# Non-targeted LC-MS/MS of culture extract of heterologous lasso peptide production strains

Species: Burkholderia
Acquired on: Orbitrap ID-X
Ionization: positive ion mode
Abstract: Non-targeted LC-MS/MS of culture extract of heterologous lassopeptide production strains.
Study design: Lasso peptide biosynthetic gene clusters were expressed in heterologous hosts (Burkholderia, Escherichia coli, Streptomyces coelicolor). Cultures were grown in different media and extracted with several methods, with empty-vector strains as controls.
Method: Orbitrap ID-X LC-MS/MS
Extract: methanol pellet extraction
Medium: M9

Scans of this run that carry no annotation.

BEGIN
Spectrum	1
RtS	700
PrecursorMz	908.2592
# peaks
149.0449:564
221.0847:693
239.0958:510
299.0634:653
355.0709:1000
356.0719:544
357.0693:611
359.0297:848
429.0910:688
431.0893:698
END

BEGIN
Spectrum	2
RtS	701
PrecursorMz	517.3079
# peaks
89.0596:89
171.0208:122
199.0160:93
255.0789:90
265.0628:67
293.0585:351
321.1273:40
349.1211:641
405.1848:1000
461.2476:252
END

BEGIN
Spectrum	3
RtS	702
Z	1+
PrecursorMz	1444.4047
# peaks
281.0522:307
285.0109:542
299.0632:513
355.0710:1000
356.0722:349
357.0693:212
359.0287:581
360.0288:250
371.1042:228
429.0893:281
END

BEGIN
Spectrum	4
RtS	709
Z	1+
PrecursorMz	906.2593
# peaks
149.0446:363
221.0845:475
225.0431:298
239.0949:399
285.0101:274
299.0622:534
341.0179:305
355.0697:1000
359.0282:711
429.0888:842
END

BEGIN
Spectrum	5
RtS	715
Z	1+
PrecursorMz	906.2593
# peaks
149.0444:516
221.0840:607
225.0426:402
239.0944:485
299.0618:600
355.0692:1000
356.0700:679
359.0278:785
429.0885:797
430.0891:697
END

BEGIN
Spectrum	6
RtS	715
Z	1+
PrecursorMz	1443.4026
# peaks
149.0460:266
281.0542:222
285.0124:550
299.0648:595
355.0731:1000
356.0732:301
357.0715:245
359.0319:658
360.0311:212
429.0937:233
END

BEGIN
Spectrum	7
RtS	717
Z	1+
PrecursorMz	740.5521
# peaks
87.0457:158
89.0615:592
97.1030:176
103.0411:1000
120.9687:219
133.0887:234
164.0119:357
577.5324:151
599.5172:215
740.5459:253
END

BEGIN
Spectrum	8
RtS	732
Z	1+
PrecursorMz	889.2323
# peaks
149.0450:642
221.0851:550
285.0115:476
299.0627:616
355.0709:1000
356.0716:548
359.0294:974
360.0299:583
429.0909:425
430.0920:470
END

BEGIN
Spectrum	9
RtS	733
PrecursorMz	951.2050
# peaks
211.0192:35
355.0712:64
356.0693:64
360.0276:36
429.0899:44
433.0759:196
467.1011:200
507.0933:74
541.1202:1000
615.1390:226
END

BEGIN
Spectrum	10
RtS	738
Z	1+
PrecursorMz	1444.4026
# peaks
149.0460:309
281.0544:316
285.0129:651
299.0649:565
355.0734:1000
356.0736:684
357.0710:359
359.0320:629
360.0317:307
429.0936:356
END

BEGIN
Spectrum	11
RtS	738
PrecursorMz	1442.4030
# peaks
149.0444:175
225.0421:122
281.0510:162
285.0096:460
299.0621:454
341.0180:197
355.0695:1000
359.0281:544
371.1010:176
429.0897:327
END

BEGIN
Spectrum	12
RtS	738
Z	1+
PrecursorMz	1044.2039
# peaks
149.0450:1000
167.0559:303
221.0851:482
239.0950:446
535.9728:362
595.9398:457
728.9214:433
729.9249:964
743.9774:609
817.9970:509
END

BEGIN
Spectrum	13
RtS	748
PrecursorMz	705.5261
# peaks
81.0715:82
83.0873:52
89.0615:110
95.0875:111
109.1034:43
133.0887:81
135.1199:35
563.5190:72
564.3666:34
564.5216:1000
END

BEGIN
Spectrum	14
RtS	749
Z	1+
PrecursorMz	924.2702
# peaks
149.0444:387
281.0514:257
285.0098:475
299.0621:533
355.0694:1000
356.0703:669
359.0285:618
360.0284:381
429.0884:357
430.0901:377
END

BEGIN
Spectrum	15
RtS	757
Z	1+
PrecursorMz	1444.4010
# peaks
149.0450:268
281.0530:240
285.0110:557
299.0630:513
355.0710:1000
356.0714:377
357.0693:223
359.0297:564
371.1031:214
429.0921:219
END

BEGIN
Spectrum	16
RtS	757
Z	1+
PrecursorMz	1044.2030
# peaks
149.0450:1000
221.0852:696
239.0956:535
460.9539:365
534.9718:509
594.9388:583
608.9924:359
728.9252:857
742.9773:642
816.9954:569
END

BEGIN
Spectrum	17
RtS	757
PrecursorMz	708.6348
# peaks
87.0452:119
89.0609:1000
117.0926:266
133.0880:568
327.2076:162
439.2122:377
495.2753:926
551.3386:480
607.4035:423
663.4651:311
END

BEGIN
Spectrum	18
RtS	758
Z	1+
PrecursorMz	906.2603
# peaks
149.0451:295
221.0853:380
225.0434:272
239.0960:305
285.0105:237
299.0628:531
341.0186:292
355.0710:1000
359.0295:629
429.0912:728
END

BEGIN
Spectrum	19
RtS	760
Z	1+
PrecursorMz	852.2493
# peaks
149.0448:396
281.0519:254
285.0099:377
299.0622:469
355.0698:1000
359.0284:431
371.1012:276
429.0887:311
462.9499:195
639.0890:211
END

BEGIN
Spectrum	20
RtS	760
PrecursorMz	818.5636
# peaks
89.0600:246
133.0869:274
149.0460:178
271.1918:202
313.2384:167
371.2479:461
413.2950:511
591.3644:188
699.4755:1000
750.4955:236
END

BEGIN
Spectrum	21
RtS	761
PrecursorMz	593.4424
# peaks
87.0437:42
89.0594:350
133.0855:177
177.1123:52
239.1492:83
240.1520:30
309.3268:294
310.2686:26
310.3107:1000
327.3373:296
END

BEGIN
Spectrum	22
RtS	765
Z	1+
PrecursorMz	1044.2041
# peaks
149.0448:1000
167.0554:364
221.0847:692
239.0954:527
595.9383:367
655.9039:286
728.9225:320
729.9229:676
743.9753:465
817.9926:542
END

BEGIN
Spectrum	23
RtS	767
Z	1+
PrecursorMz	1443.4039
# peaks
149.0451:256
281.0527:251
285.0107:632
299.0632:613
355.0710:1000
356.0714:611
357.0691:366
359.0295:627
360.0308:255
429.0905:332
END

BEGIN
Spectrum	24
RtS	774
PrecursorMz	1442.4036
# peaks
149.0452:184
268.9797:163
281.0530:279
285.0110:514
299.0628:452
341.0193:186
355.0711:1000
359.0295:626
371.1037:223
429.0917:401
END

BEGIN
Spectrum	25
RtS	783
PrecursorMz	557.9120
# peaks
87.0437:50
89.0593:1000
90.0627:165
115.1113:63
133.0855:536
134.0889:147
173.1533:117
177.1119:97
371.2284:180
372.2312:235
END

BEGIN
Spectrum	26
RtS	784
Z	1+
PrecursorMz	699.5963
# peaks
83.0867:72
85.1024:100
89.0068:54
97.1026:113
105.0020:1000
111.1184:56
357.2879:33
429.3125:137
699.6053:48
END

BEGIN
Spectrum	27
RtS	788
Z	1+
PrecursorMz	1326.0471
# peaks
120.9657:72
233.0912:184
345.2161:239
439.2026:47
457.3415:1000
495.2653:115
551.3278:75
607.3914:72
663.4521:72
891.3445:20
END

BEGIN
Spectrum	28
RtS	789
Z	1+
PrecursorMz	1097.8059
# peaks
116.9940:62
211.1090:57
323.2347:49
383.1407:97
435.3599:87
439.2030:389
495.2656:1000
551.3282:582
607.3912:557
663.4531:449
END

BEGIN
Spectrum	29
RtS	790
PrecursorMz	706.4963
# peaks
383.1516:94
439.2152:361
495.1529:31
495.1901:57
495.2789:1000
551.2385:29
551.3430:604
565.5266:115
607.4077:473
663.4711:345
END

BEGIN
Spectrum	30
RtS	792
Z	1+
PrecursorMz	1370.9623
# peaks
327.0804:24
383.1435:50
439.2056:228
495.2676:902
495.3488:30
551.2321:41
551.3300:655
607.3926:660
663.4555:1000
708.5139:170
END

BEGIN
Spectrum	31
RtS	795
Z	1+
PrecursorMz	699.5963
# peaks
83.0872:68
85.1029:93
89.0074:52
97.1032:92
104.9938:137
105.0027:1000
111.1193:58
357.2912:32
429.3151:158
699.6063:57
END

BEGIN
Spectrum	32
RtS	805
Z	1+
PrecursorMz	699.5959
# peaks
83.0866:72
85.1023:103
89.0067:58
97.1025:98
105.0019:1000
111.1183:50
357.2880:32
429.3122:144
699.5995:60
END

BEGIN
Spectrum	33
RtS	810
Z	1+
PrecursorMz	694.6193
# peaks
87.0437:39
89.0593:1000
133.0855:663
177.1120:130
221.1385:29
239.1490:50
283.1757:81
327.2014:757
553.5132:39
694.6199:133
END

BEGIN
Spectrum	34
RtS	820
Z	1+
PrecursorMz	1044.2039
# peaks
149.0450:1000
221.0849:571
239.0956:477
418.9978:358
460.9530:382
534.9719:449
594.9399:523
728.9249:782
742.9777:505
816.9949:686
END

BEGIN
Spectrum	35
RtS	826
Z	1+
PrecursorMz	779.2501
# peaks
287.0073:400
301.0596:325
355.0691:323
356.0698:485
357.0674:1000
358.0675:913
359.0659:420
361.0258:359
362.0263:316
373.0988:316
END

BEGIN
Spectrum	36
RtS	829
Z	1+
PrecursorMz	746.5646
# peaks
87.0453:132
89.0609:1000
131.0723:39
133.0880:652
175.0992:23
177.1151:129
221.1423:36
265.1697:20
283.1807:23
547.3429:213
END

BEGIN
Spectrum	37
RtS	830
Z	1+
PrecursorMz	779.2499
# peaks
287.0077:394
301.0602:430
355.0700:295
356.0703:581
357.0679:1000
358.0683:980
359.0663:461
361.0265:440
362.0266:363
374.1001:285
END

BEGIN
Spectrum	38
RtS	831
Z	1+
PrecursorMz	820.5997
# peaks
89.0602:1000
131.0714:57
133.0868:954
175.0973:44
177.1135:222
221.1403:65
229.0001:34
265.1695:36
580.1888:36
635.3911:245
END

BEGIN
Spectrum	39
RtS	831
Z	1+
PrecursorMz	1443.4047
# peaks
149.0461:257
281.0546:175
285.0131:525
299.0652:465
341.0207:222
355.0733:1000
356.0744:376
359.0318:642
360.0309:154
429.0930:337
END

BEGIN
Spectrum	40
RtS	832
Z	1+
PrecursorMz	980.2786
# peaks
149.0460:512
221.0865:542
225.0449:362
239.0974:441
281.0549:464
299.0651:1000
355.0735:734
359.0321:738
415.0422:274
429.0934:464
END

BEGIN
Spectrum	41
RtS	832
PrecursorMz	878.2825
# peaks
94.1040:51
103.9091:58
108.8460:71
133.0859:1000
177.1129:293
215.1834:110
679.4099:145
END

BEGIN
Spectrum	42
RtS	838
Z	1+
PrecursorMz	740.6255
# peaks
87.0454:134
89.0610:1000
95.0870:178
120.9680:218
133.0881:710
164.0111:381
177.1152:131
239.1534:238
577.5314:164
599.5139:154
END
